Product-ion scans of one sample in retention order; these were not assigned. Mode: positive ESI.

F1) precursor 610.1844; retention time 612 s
355.069 / 100
356.068 / 52
239.094 / 48
400.985 / 46
285.009 / 41
299.061 / 38
281.055 / 30
147.066 / 29
221.084 / 26
266.992 / 25
357.070 / 24
149.043 / 22
415.027 / 20
326.964 / 18
282.053 / 18
167.051 / 17
300.061 / 17
301.059 / 16

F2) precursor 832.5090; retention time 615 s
832.512 / 100
236.033 / 32
576.267 / 21
554.291 / 15
440.226 / 13
439.215 / 10
237.037 / 10
828.612 / 10
239.999 / 10
176.037 / 9
218.037 / 9
443.161 / 9
718.447 / 9
271.032 / 8
107.084 / 8
258.004 / 8
415.214 / 7
575.493 / 7

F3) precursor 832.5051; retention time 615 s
832.506 / 100
236.034 / 18
576.266 / 18
599.497 / 14
138.052 / 11
530.286 / 10
258.004 / 10
829.531 / 9
120.966 / 9
219.186 / 8
325.041 / 8
463.358 / 8
439.190 / 7
765.538 / 7
830.614 / 7
709.299 / 7
277.161 / 7
721.494 / 7

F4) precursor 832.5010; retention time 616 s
832.505 / 100
236.030 / 31
439.221 / 12
577.276 / 11
552.272 / 11
259.016 / 10
575.501 / 9
240.011 / 9
555.290 / 8
830.582 / 7
576.276 / 6
415.223 / 6
120.967 / 5
589.504 / 5
721.484 / 5
480.341 / 5
138.051 / 5
697.497 / 5

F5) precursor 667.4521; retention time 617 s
667.451 / 100
233.174 / 14
665.490 / 13
384.324 / 11
101.113 / 10
391.296 / 10
380.250 / 9
121.012 / 8
363.334 / 7
597.000 / 7
621.993 / 7
261.154 / 7
525.339 / 7
223.024 / 7
303.223 / 6
583.908 / 6
624.410 / 6
364.346 / 6

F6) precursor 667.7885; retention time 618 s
667.786 / 100
622.026 / 11
414.354 / 9
101.073 / 9
238.126 / 8
601.477 / 8
551.508 / 8
359.021 / 8
571.453 / 7
324.130 / 7
665.552 / 7
99.078 / 7
351.726 / 7
607.003 / 7
175.129 / 6
582.959 / 6
193.121 / 6
188.150 / 6

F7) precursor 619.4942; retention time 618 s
540.002 / 100
475.991 / 32
477.993 / 30
558.025 / 29
619.490 / 23
413.981 / 20
415.976 / 16
393.975 / 15
331.953 / 12
541.007 / 12
455.990 / 12
617.476 / 11
289.947 / 11
353.952 / 9
478.981 / 9
311.947 / 9
329.963 / 9
351.962 / 8

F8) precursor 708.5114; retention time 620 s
495.268 / 100
551.329 / 96
607.394 / 90
663.459 / 58
664.460 / 42
608.399 / 29
552.331 / 28
439.211 / 21
496.274 / 18
609.407 / 9
497.280 / 6
665.464 / 6
553.339 / 5
440.211 / 5
363.159 / 5
495.194 / 4
552.416 / 4
288.946 / 4

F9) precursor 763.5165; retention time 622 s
101.071 / 100
98.072 / 14
164.010 / 10
719.441 / 10
664.326 / 9
621.490 / 7
599.489 / 6
600.510 / 6
607.381 / 6
622.484 / 5
663.446 / 5
145.998 / 4
215.055 / 4
120.967 / 4
102.067 / 4
103.077 / 3
684.944 / 3
163.119 / 3

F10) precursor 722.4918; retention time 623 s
685.433 / 100
495.267 / 27
551.326 / 23
607.388 / 14
552.333 / 9
663.449 / 7
608.399 / 6
496.270 / 5
439.206 / 4
664.455 / 4
686.432 / 3
497.271 / 2
609.400 / 2

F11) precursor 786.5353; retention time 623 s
124.086 / 100
575.505 / 74
184.073 / 33
125.083 / 32
551.333 / 31
576.510 / 30
607.397 / 27
123.090 / 23
495.263 / 17
663.447 / 13
664.453 / 13
784.482 / 11
608.393 / 11
263.233 / 10
116.069 / 10
552.341 / 9
439.193 / 7
741.429 / 7

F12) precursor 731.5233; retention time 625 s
687.442 / 100
686.441 / 67
688.446 / 42
731.530 / 41
419.955 / 8
448.297 / 8
691.403 / 8
691.893 / 7
184.078 / 6
481.330 / 6
589.533 / 6
197.123 / 6
495.295 / 6
564.011 / 6
632.093 / 6
693.067 / 6
591.564 / 6
450.316 / 5

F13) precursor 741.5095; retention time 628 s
741.504 / 100
599.502 / 24
463.281 / 19
600.504 / 11
147.114 / 6
263.240 / 5
268.098 / 4
739.179 / 4
337.279 / 4
177.163 / 3
464.271 / 3
179.001 / 3
601.490 / 3
464.311 / 3
678.438 / 3
163.157 / 3
482.388 / 3
109.101 / 3

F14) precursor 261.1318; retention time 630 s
261.129 / 100
117.962 / 16
251.925 / 16
231.876 / 16
176.120 / 13
154.064 / 12
217.117 / 11
230.884 / 9
228.902 / 9
259.112 / 9
130.976 / 8
215.128 / 8
147.090 / 4

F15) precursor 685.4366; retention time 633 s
685.431 / 100
615.497 / 76
616.486 / 24
617.500 / 12
157.104 / 4
203.025 / 4
161.098 / 4
340.182 / 4
214.957 / 4
459.287 / 4
664.470 / 4
300.294 / 3
319.221 / 3
438.794 / 3
395.120 / 3
563.497 / 3
245.110 / 3
310.150 / 3

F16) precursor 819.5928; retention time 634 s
819.593 / 100
817.579 / 26
685.454 / 9
315.216 / 7
266.160 / 7
419.993 / 7
393.215 / 6
165.075 / 6
707.478 / 6
705.421 / 6
816.052 / 6
816.543 / 6
818.088 / 6
705.450 / 6
401.141 / 5
815.558 / 5
660.511 / 5
436.244 / 5

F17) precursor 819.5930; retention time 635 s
819.600 / 100
817.586 / 30
707.478 / 14
199.020 / 9
135.117 / 8
601.521 / 7
714.545 / 6
222.014 / 6
763.518 / 6
708.448 / 5
288.994 / 5
337.155 / 5
207.177 / 5
642.502 / 5
732.569 / 5
652.433 / 5
594.365 / 5
630.533 / 5

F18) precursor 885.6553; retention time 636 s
885.645 / 100
760.449 / 18
681.268 / 17
837.516 / 16
288.000 / 16
588.212 / 16
759.497 / 16
461.376 / 14
266.018 / 14
335.172 / 14
495.292 / 13
687.449 / 13
641.541 / 13
803.982 / 13
506.028 / 12
647.327 / 12
217.106 / 12
529.242 / 11

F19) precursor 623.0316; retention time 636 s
623.035 / 100
540.010 / 69
477.996 / 38
558.013 / 32
475.994 / 26
455.991 / 26
541.014 / 25
415.974 / 17
292.927 / 15
413.976 / 14
558.071 / 13
393.964 / 13
331.961 / 13
290.932 / 8
290.014 / 7
416.981 / 7
210.967 / 7
349.965 / 7

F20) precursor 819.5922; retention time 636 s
819.594 / 100
707.470 / 33
817.571 / 24
685.450 / 18
116.069 / 16
596.346 / 14
605.558 / 13
705.461 / 12
585.406 / 11
731.558 / 11
763.551 / 10
514.131 / 10
242.272 / 10
372.206 / 10
236.021 / 9
716.982 / 9
818.064 / 9
653.411 / 9

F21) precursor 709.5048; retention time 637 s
641.518 / 100
642.510 / 49
495.271 / 41
551.339 / 39
664.459 / 25
552.326 / 24
643.519 / 16
641.438 / 15
709.515 / 13
195.012 / 13
496.270 / 12
385.371 / 12
607.384 / 12
340.244 / 11
327.065 / 10
318.091 / 10
100.131 / 9
707.562 / 9

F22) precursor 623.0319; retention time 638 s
623.034 / 100
540.007 / 64
477.992 / 25
558.006 / 16
558.033 / 15
415.974 / 12
495.999 / 11
353.960 / 11
475.993 / 11
331.951 / 11
395.975 / 9
349.970 / 7
455.990 / 7
289.943 / 7
620.353 / 7
540.988 / 7
290.931 / 7
560.016 / 6

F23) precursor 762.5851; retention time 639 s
762.592 / 100
164.010 / 72
621.481 / 46
184.071 / 39
622.486 / 37
719.464 / 35
650.460 / 34
599.496 / 31
538.333 / 25
494.356 / 18
605.467 / 18
694.603 / 18
380.203 / 17
600.514 / 16
606.484 / 16
623.492 / 14
234.155 / 13
721.457 / 13

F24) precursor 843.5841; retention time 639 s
843.590 / 100
566.220 / 12
173.155 / 12
841.280 / 11
491.132 / 11
785.013 / 10
839.654 / 10
236.008 / 9
236.036 / 9
268.235 / 8
471.171 / 8
841.703 / 8
270.008 / 8
326.001 / 8
840.711 / 8
430.319 / 7
615.476 / 7
281.049 / 7

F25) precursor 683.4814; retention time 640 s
615.496 / 100
616.497 / 73
681.279 / 9
384.383 / 7
622.036 / 7
617.499 / 6
597.997 / 6
681.572 / 6
284.020 / 6
467.311 / 5
496.318 / 5
231.103 / 5
591.247 / 5
667.527 / 5
331.211 / 5
381.225 / 5
163.150 / 5
338.264 / 5

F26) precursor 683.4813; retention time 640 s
615.497 / 100
616.502 / 39
681.274 / 13
607.394 / 10
467.329 / 9
681.480 / 9
409.765 / 8
157.099 / 8
342.722 / 8
155.074 / 8
516.338 / 7
560.510 / 7
129.108 / 7
181.053 / 7
667.566 / 7
554.378 / 6
467.809 / 6
606.387 / 6

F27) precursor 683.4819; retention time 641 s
615.493 / 100
616.500 / 49
505.410 / 26
545.370 / 18
337.279 / 15
647.412 / 15
467.304 / 13
314.281 / 12
622.432 / 12
117.960 / 11
680.446 / 11
353.171 / 11
391.193 / 11
409.240 / 11
397.307 / 11
582.880 / 11
681.311 / 11
429.278 / 10

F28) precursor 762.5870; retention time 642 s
762.591 / 100
164.007 / 45
184.075 / 27
621.490 / 26
650.465 / 23
494.359 / 21
719.466 / 21
600.515 / 19
599.511 / 17
651.469 / 15
606.469 / 14
538.338 / 11
448.339 / 10
760.563 / 10
336.213 / 8
761.057 / 8
476.332 / 8
104.112 / 7

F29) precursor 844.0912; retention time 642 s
844.095 / 100
586.236 / 24
762.020 / 18
779.069 / 18
641.517 / 16
295.086 / 14
548.428 / 13
430.077 / 12
161.020 / 12
237.031 / 11
642.510 / 11
647.633 / 11
632.372 / 11
416.232 / 10
575.496 / 10
840.635 / 10
634.420 / 10
682.605 / 10

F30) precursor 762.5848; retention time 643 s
762.592 / 100
164.009 / 51
184.073 / 45
621.486 / 37
599.512 / 33
650.460 / 32
120.966 / 26
651.468 / 21
494.347 / 19
622.488 / 18
600.511 / 17
538.336 / 12
607.484 / 11
492.337 / 10
719.478 / 10
382.240 / 9
439.221 / 9
290.141 / 9

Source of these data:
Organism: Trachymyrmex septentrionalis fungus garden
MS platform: maXis
Preparation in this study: Fungus garden extracted with DCM:MeOH 2:1; UPLC on Kinetex 1.7 um C18 column (50x2.1 mm) with maXis Q-TOF (Bruker) ESI MS/MS.
Material: fungus garden
Extract: DCM:MeOH 2:1
Method: C18 UHPLC, maXis Q-TOF ESI
Project: 20180213 NSF FGA metadata MassIVE
